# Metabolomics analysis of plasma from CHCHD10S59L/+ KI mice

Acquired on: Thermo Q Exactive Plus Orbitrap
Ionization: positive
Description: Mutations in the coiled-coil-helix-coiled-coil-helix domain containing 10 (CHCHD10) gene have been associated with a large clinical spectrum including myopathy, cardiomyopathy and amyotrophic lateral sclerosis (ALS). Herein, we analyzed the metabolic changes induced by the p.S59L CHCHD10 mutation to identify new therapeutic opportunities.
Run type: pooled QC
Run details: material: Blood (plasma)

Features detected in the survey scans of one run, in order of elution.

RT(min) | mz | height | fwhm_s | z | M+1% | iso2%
1.11 | 257.227 | 7.5e5 | 5 | - | - | -
1.11 | 722.609 | 7.0e5 | 4 | 1 | 74 | -
1.11 | 710.575 | 7.0e5 | 2 | 1 | 59 | -
1.11 | 780.637 | 6.0e5 | 4 | 1 | 54 | -
1.11 | 416.269 | 5.3e5 | 4 | - | - | -
1.11 | 869.727 | 4.4e5 | 4 | - | - | -
1.11 | 808.668 | 4.2e5 | 3 | 1 | 57 | -
1.11 | 782.653 | 4.1e5 | 3 | 1 | 72 | -
1.12 | 677.553 | 3.1e6 | 3 | 1 | 50 | -
1.12 | 693.548 | 2.8e6 | 3 | 1 | 42 | -
1.12 | 738.605 | 2.1e6 | 4 | 1 | 52 | 23
1.12 | 740.549 | 1.9e6 | 3 | 1 | 54 | 22
1.12 | 279.196 | 1.5e6 | 4 | 1 | 22 | -
1.12 | 712.592 | 1.4e6 | 4 | 1 | 52 | -
1.12 | 714.606 | 1.3e6 | 4 | 1 | 57 | -
1.12 | 687.574 | 1.1e6 | 4 | 1 | 42 | 21
1.12 | 701.553 | 1.1e6 | 4 | 1 | 45 | -
1.12 | 336.312 | 9.5e5 | 4 | - | - | -
1.12 | 764.643 | 9.2e5 | 3 | 1 | 54 | -
1.12 | 695.561 | 9.1e5 | 3 | - | - | -
1.12 | 319.285 | 9.1e5 | 4 | - | - | -
1.12 | 794.617 | 7.0e5 | 3 | 1 | 52 | -
1.12 | 631.496 | 6.8e5 | 4 | 1 | 46 | -
1.12 | 806.653 | 6.1e5 | 3 | 1 | 55 | -
1.12 | 685.559 | 6.0e5 | 3 | - | - | -
1.12 | 634.542 | 5.7e5 | 3 | - | - | -
1.12 | 820.633 | 5.3e5 | 4 | 1 | 60 | -
1.12 | 804.637 | 5.3e5 | 3 | 1 | 55 | -
1.12 | 764.608 | 5.2e5 | 3 | - | - | -
1.12 | 601.521 | 4.7e5 | 4 | 1 | 55 | -
1.12 | 761.594 | 4.6e5 | 2 | - | - | -
1.12 | 750.628 | 4.5e5 | 2 | - | - | -
1.12 | 686.560 | 4.5e5 | 3 | - | - | -
1.12 | 748.612 | 4.4e5 | 3 | - | - | -
1.12 | 776.642 | 4.4e5 | 2 | - | - | -
1.12 | 806.617 | 4.4e5 | 3 | - | - | -
1.12 | 734.573 | 4.3e5 | 3 | - | - | -
1.12 | 702.216 | 4.2e5 | 3 | 3 | 113 | -
1.12 | 762.597 | 4.1e5 | 4 | - | - | -
1.12 | 790.622 | 4.1e5 | 3 | - | - | -
1.12 | 315.196 | 2.5e6 | 7 | - | - | -
1.12 | 664.459 | 1.7e6 | 3 | - | - | -
1.12 | 632.397 | 1.6e6 | 3 | 1 | 46 | -
1.12 | 784.575 | 1.2e6 | 4 | - | - | -
1.12 | 261.186 | 9.6e5 | 5 | - | - | -
1.12 | 189.164 | 9.1e5 | 8 | - | - | -
1.12 | 575.506 | 6.8e5 | 4 | - | - | -
1.12 | 605.479 | 6.2e5 | 4 | - | - | -
1.12 | 786.590 | 6.1e5 | 5 | - | - | -
1.12 | 589.484 | 5.0e5 | 4 | - | - | -
1.12 | 381.353 | 5.0e5 | 4 | - | - | -
1.12 | 615.501 | 4.5e5 | 3 | - | - | -
1.12 | 780.604 | 4.4e5 | 3 | 1 | 47 | -
1.12 | 801.554 | 4.2e5 | 3 | - | - | -
1.12 | 162.136 | 4.1e5 | 4 | - | - | -
1.13 | 638.339 | 1.1e6 | 3 | 1 | 45 | -
1.13 | 215.180 | 7.4e5 | 6 | - | - | -
1.13 | 680.482 | 7.3e5 | 3 | 1 | 47 | -
1.13 | 636.558 | 6.2e5 | 3 | 1 | 66 | -
1.13 | 760.589 | 4.0e5 | 3 | - | - | -
1.13 | 205.123 | 9.1e5 | 6 | - | - | -
1.13 | 666.533 | 8.5e5 | 4 | 1 | 49 | -
1.13 | 229.196 | 6.5e5 | 4 | - | - | -
1.13 | 339.290 | 6.4e5 | 5 | - | - | -
1.13 | 397.384 | 5.9e5 | 5 | - | - | -
1.13 | 766.563 | 5.1e5 | 4 | - | - | -
1.13 | 754.601 | 3.1e6 | 4 | 1 | 48 | -
1.13 | 615.370 | 2.1e6 | 3 | 1 | 44 | -
1.13 | 719.563 | 2.0e6 | 4 | 1 | 46 | -
1.13 | 249.149 | 5.4e5 | 4 | - | - | -
1.13 | 728.584 | 5.1e5 | 4 | - | - | -
1.13 | 397.348 | 4.6e5 | 5 | - | - | -
1.13 | 792.576 | 4.4e5 | 3 | - | - | -
1.13 | 554.178 | 4.0e5 | 2 | - | - | -
1.14 | 752.585 | 1.9e6 | 4 | 1 | 50 | -
1.14 | 621.312 | 1.6e6 | 3 | 1 | 38 | -
1.14 | 703.568 | 9.0e5 | 4 | 1 | 40 | -
1.14 | 203.180 | 8.3e5 | 6 | - | - | -
1.14 | 778.597 | 8.1e5 | 4 | 1 | 47 | -
1.14 | 648.392 | 7.3e5 | 4 | 1 | 47 | -
1.14 | 141.070 | 6.7e5 | 6 | - | - | -
1.14 | 219.211 | 6.4e5 | 5 | - | - | -
1.14 | 607.496 | 6.1e5 | 3 | - | - | -
1.14 | 668.548 | 6.0e5 | 4 | 1 | 49 | -
1.14 | 259.243 | 6.0e5 | 5 | - | - | -
1.14 | 750.568 | 5.9e5 | 4 | - | - | -
1.14 | 633.511 | 5.8e5 | 3 | - | - | -
1.14 | 384.371 | 5.7e5 | 5 | - | - | -
1.14 | 598.485 | 5.3e5 | 3 | - | - | -
1.14 | 771.598 | 5.2e5 | 5 | - | - | -
1.14 | 183.102 | 4.7e5 | 3 | - | - | -
1.14 | 325.202 | 4.6e5 | 3 | - | - | -
1.14 | 287.274 | 4.6e5 | 4 | - | - | -
1.14 | 800.570 | 4.4e5 | 3 | - | - | -
1.14 | 217.196 | 4.2e5 | 5 | - | - | -
1.14 | 749.538 | 4.1e5 | 3 | - | - | -
1.14 | 656.340 | 2.9e6 | 3 | - | - | -
1.14 | 419.317 | 1.9e6 | 3 | 1 | 32 | -
1.14 | 347.186 | 1.4e6 | 5 | 1 | 26 | -
1.14 | 219.175 | 1.2e6 | 9 | - | - | -
